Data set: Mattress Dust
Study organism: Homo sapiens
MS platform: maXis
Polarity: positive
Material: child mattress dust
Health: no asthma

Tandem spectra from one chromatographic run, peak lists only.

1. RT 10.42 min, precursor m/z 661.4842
Product m/z, I
661.484, 100

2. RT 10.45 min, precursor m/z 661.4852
Product m/z, I
661.486, 100

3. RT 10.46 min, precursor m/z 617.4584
Product m/z, I
617.458, 100

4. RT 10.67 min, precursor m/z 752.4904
Product m/z, I
752.488, 100
177.111, 9
133.087, 8
144.076, 6
377.219, 6
188.106, 6
210.116, 6
457.307, 5
166.089, 5

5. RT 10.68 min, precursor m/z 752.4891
Product m/z, I
752.486, 100
133.088, 9
144.076, 8
188.102, 6
177.114, 6
333.189, 5

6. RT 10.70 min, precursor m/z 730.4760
Product m/z, I
730.475, 100
188.101, 9
133.089, 8
144.076, 7
377.215, 5
421.235, 5
232.133, 4
513.375, 4

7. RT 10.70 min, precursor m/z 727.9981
Product m/z, I
177.111, 100
133.088, 99
166.089, 85
144.075, 77
188.105, 61
221.138, 56
117.092, 40

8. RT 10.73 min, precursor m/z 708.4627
Product m/z, I
708.463, 100
133.086, 5
188.102, 5
210.119, 5
144.079, 4
177.111, 4
166.089, 3
377.216, 3
471.324, 2
487.321, 2

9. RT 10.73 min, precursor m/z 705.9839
Product m/z, I
133.088, 100
177.111, 97
144.076, 85
166.090, 79
221.141, 69
377.217, 43
188.101, 41
134.096, 36
210.118, 32
175.099, 29
341.338, 28
289.174, 28
336.757, 28
515.345, 27
421.236, 25
705.981, 24
657.362, 23

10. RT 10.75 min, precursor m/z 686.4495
Product m/z, I
686.447, 100
133.085, 9
177.115, 7
144.078, 6
188.103, 5
377.213, 4
166.092, 3
391.196, 3

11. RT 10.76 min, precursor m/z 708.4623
Product m/z, I
708.462, 100
177.114, 8
133.085, 8
705.499, 6
144.074, 5
166.094, 5

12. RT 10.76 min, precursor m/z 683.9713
Product m/z, I
133.089, 100
144.078, 92
177.113, 84
377.211, 70
221.138, 64
210.117, 56
333.184, 53
188.103, 49
166.090, 43
465.254, 29

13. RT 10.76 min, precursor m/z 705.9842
Product m/z, I
703.497, 100
377.218, 28
166.092, 22
133.088, 22
144.078, 19
309.193, 18
177.110, 17
188.105, 15

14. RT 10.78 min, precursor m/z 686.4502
Product m/z, I
686.450, 100
166.089, 6
144.077, 5
177.112, 4
421.246, 3
375.194, 3
221.140, 3
188.104, 3
178.115, 3
377.211, 2
557.407, 2

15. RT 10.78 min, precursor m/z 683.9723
Product m/z, I
177.112, 100
188.102, 84
144.079, 82
133.088, 72
166.091, 68
232.131, 51
657.379, 50
377.217, 45
333.193, 42

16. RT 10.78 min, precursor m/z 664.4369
Product m/z, I
664.436, 100
144.076, 5
177.111, 5
188.102, 4
133.086, 3
377.206, 3
661.474, 2
333.194, 2
166.095, 2

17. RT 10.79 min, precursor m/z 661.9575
Product m/z, I
659.469, 100
133.088, 25
144.077, 22
177.114, 20
221.140, 19
166.090, 18
188.104, 16
421.241, 14
333.189, 14
210.114, 14
377.216, 10
265.166, 7
485.351, 6
289.162, 6
378.219, 6

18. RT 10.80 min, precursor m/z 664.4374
Product m/z, I
664.437, 100
166.090, 6
661.474, 5
133.087, 5
144.077, 3
177.114, 3
333.188, 2
377.215, 2
221.138, 2
421.238, 2
419.227, 2
283.259, 2
662.483, 2

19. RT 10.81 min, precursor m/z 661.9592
Product m/z, I
659.470, 100
144.078, 13
166.090, 7
177.114, 5
188.103, 5
133.089, 5
221.140, 4
377.219, 4
131.067, 4
569.314, 3
124.084, 3
465.263, 3

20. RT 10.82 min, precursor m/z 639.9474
Product m/z, I
177.113, 100
144.078, 79
133.087, 52
377.219, 44
221.139, 41
311.297, 40
188.104, 39
312.297, 38
283.264, 32
421.240, 29
284.264, 28
210.114, 21
333.190, 21
253.284, 19
232.131, 19

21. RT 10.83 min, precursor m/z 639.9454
Product m/z, I
133.087, 100
283.262, 84
177.113, 80
144.078, 69
377.212, 59
188.102, 59
166.091, 59
421.244, 50
311.292, 46
221.138, 46
471.320, 36
312.300, 32
155.102, 30
265.163, 29
529.373, 26
499.362, 24
513.361, 24
413.285, 23
259.119, 22
122.063, 21
427.310, 21

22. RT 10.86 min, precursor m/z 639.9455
Product m/z, I
283.264, 100
133.089, 46
377.210, 35
144.077, 33
471.321, 27
146.095, 26
221.139, 25
188.105, 23

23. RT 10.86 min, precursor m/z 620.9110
Product m/z, I
620.911, 100
617.444, 8
177.114, 7
166.087, 6
618.444, 6
421.236, 6
377.217, 6
333.190, 5
613.342, 5
144.077, 4
133.088, 3
210.111, 3
131.071, 2
499.352, 2
188.104, 2

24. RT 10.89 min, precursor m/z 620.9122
Product m/z, I
620.910, 100
144.078, 8
619.403, 5
133.088, 5

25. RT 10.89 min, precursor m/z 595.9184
Product m/z, I
177.112, 100
144.077, 75
188.101, 71
166.093, 70
133.087, 68
377.215, 64
421.242, 58
221.135, 55
289.167, 49
265.161, 48
569.302, 36
210.121, 34
471.321, 34
465.268, 34
124.082, 34
333.193, 33

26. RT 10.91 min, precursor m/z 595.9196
Product m/z, I
144.077, 100
133.088, 54
177.113, 49
333.184, 45
166.087, 45
419.222, 35
188.105, 30
377.214, 26
421.243, 24
485.339, 23
499.353, 20

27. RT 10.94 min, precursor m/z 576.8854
Product m/z, I
576.883, 100
144.078, 12
177.110, 7
569.308, 5
166.090, 5

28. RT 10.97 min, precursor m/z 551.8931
Product m/z, I
177.115, 100
144.079, 93
525.292, 74
133.086, 62
166.092, 48
377.214, 46
221.136, 38
333.188, 35

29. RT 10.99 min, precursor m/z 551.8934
Product m/z, I
177.112, 100
133.086, 85
166.087, 80
144.078, 52
188.106, 37
221.138, 34

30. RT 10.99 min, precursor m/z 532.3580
Product m/z, I
532.358, 100
144.080, 10
525.288, 8
166.089, 7
133.087, 6
529.401, 6
177.114, 6
421.233, 5
377.211, 5
481.267, 5

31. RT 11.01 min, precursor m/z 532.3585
Product m/z, I
532.356, 100
144.076, 8
166.093, 7
177.113, 6
421.234, 6
333.187, 5
481.264, 4
525.288, 4
465.269, 4

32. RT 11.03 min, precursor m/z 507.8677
Product m/z, I
133.086, 100
177.114, 93
221.137, 78
144.078, 62
377.213, 61
481.264, 61

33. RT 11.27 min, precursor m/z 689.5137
Product m/z, I
689.514, 100
687.479, 4

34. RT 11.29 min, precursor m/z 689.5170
Product m/z, I
689.514, 100
687.496, 5

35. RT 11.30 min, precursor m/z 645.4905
Product m/z, I
645.490, 100

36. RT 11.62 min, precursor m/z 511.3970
Product m/z, I
511.394, 100

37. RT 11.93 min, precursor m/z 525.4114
Product m/z, I
525.412, 100
522.596, 33
523.599, 26
298.349, 4
270.319, 3

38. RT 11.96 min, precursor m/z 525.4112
Product m/z, I
525.412, 100
522.598, 47
523.598, 30
270.313, 5
298.352, 4

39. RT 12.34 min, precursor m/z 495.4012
Product m/z, I
495.402, 100
311.291, 5
